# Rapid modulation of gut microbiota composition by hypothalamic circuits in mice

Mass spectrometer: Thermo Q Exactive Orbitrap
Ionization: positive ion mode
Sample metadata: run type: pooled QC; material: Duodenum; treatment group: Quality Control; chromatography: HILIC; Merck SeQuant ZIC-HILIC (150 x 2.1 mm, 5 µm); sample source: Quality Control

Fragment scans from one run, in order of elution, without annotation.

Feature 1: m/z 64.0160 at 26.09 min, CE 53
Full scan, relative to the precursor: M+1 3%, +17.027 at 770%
[50.1790, 318], [51.2515, 369], [64.0185, 999].

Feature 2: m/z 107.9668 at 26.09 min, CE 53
[59.0558, 576], [63.0000, 742], [67.0418, 640], [92.0021, 999].

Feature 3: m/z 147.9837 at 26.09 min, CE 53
[62.2613, 699], [72.4002, 789], [92.0026, 999], [92.1647, 886], [101.1304, 819], [107.9668, 939].

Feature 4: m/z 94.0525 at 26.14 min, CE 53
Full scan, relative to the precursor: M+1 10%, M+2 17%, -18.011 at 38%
[52.0186, 999], [66.0343, 502], [94.0527, 724].

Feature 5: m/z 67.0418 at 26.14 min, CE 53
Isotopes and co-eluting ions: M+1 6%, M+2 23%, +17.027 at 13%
[66.0341, 834], [66.8848, 87], [67.0293, 999], [67.0418, 171].

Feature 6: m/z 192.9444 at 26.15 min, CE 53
[53.8199, 675], [77.4359, 771], [77.4410, 714], [81.5028, 758], [87.5996, 713], [148.3377, 720], [152.0645, 999].

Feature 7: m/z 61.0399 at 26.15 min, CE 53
[53.0621, 119], [53.8807, 124], [56.0806, 122], [61.0399, 999].

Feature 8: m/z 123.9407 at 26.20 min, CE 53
[77.0912, 999], [82.9447, 661], [83.0605, 665], [92.0046, 614].

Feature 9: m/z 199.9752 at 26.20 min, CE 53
[57.0601, 451], [67.8691, 462], [69.2803, 510], [75.3502, 465], [77.6779, 494], [91.7659, 479], [92.0026, 999], [114.6524, 519], [140.3401, 587].

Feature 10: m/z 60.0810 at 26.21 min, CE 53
[60.0447, 97], [60.0560, 21], [60.0811, 999].

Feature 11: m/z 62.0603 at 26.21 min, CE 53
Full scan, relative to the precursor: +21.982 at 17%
[55.5052, 241], [62.0602, 999].

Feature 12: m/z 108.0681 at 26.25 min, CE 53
[52.0469, 588], [67.0418, 772], [92.0008, 999].

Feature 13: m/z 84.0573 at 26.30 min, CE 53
[56.0497, 999], [58.9663, 383].

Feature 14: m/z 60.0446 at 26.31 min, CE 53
[60.0447, 102], [60.0560, 17], [60.0811, 999].

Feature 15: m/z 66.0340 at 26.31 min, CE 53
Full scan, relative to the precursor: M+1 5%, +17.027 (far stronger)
[51.7564, 25], [53.0027, 40], [54.1774, 22], [55.5716, 24], [66.0340, 999].

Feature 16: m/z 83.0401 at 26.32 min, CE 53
[53.6719, 843], [59.1106, 999].

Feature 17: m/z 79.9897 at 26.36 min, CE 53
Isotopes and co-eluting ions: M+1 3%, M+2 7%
[53.2514, 889], [54.4330, 888], [55.1191, 934], [78.1630, 999].

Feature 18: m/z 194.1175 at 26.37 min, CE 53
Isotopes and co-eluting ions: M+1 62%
[53.0390, 134], [58.0655, 429], [92.0018, 235], [95.0490, 228], [107.0492, 820], [135.0441, 999], [178.0962, 179], [194.1175, 782].

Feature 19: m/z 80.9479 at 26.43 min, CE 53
[53.9979, 381], [54.0343, 999].

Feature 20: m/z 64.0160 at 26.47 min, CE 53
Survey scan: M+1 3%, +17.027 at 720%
[60.8973, 303], [64.0183, 999].

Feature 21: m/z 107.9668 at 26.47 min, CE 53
[62.9996, 999], [85.0301, 430], [92.0042, 652].

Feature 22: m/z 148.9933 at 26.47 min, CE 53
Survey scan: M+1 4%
[58.8899, 480], [92.0054, 688], [102.9798, 498], [107.9670, 999].

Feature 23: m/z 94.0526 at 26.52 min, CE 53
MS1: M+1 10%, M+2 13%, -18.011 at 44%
[50.3134, 491], [52.0187, 999], [53.0265, 741], [61.7075, 642], [65.7607, 501], [83.5735, 512].

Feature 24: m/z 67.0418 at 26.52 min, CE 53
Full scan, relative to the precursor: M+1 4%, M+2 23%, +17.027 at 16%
[51.7268, 988], [56.1192, 946], [57.2929, 999].

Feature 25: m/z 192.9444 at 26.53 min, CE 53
[50.1147, 594], [62.3402, 999], [66.0053, 654], [67.1650, 709], [76.1223, 707], [81.1227, 649], [88.9955, 719], [141.7728, 788].

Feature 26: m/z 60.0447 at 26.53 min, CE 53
[50.1534, 678], [53.8947, 999], [55.1757, 734], [57.1492, 750].

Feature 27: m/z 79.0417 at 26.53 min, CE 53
[52.0186, 999], [61.6411, 47], [63.2459, 47], [66.0618, 53], [79.0418, 82].

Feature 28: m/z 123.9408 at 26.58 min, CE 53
[77.0911, 807], [83.0602, 786], [92.0018, 999].

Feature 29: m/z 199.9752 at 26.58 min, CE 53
[51.8463, 638], [64.0188, 865], [166.3942, 999], [178.4871, 940].

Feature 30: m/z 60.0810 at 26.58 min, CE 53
[60.0447, 120], [60.0560, 23], [60.0811, 999].
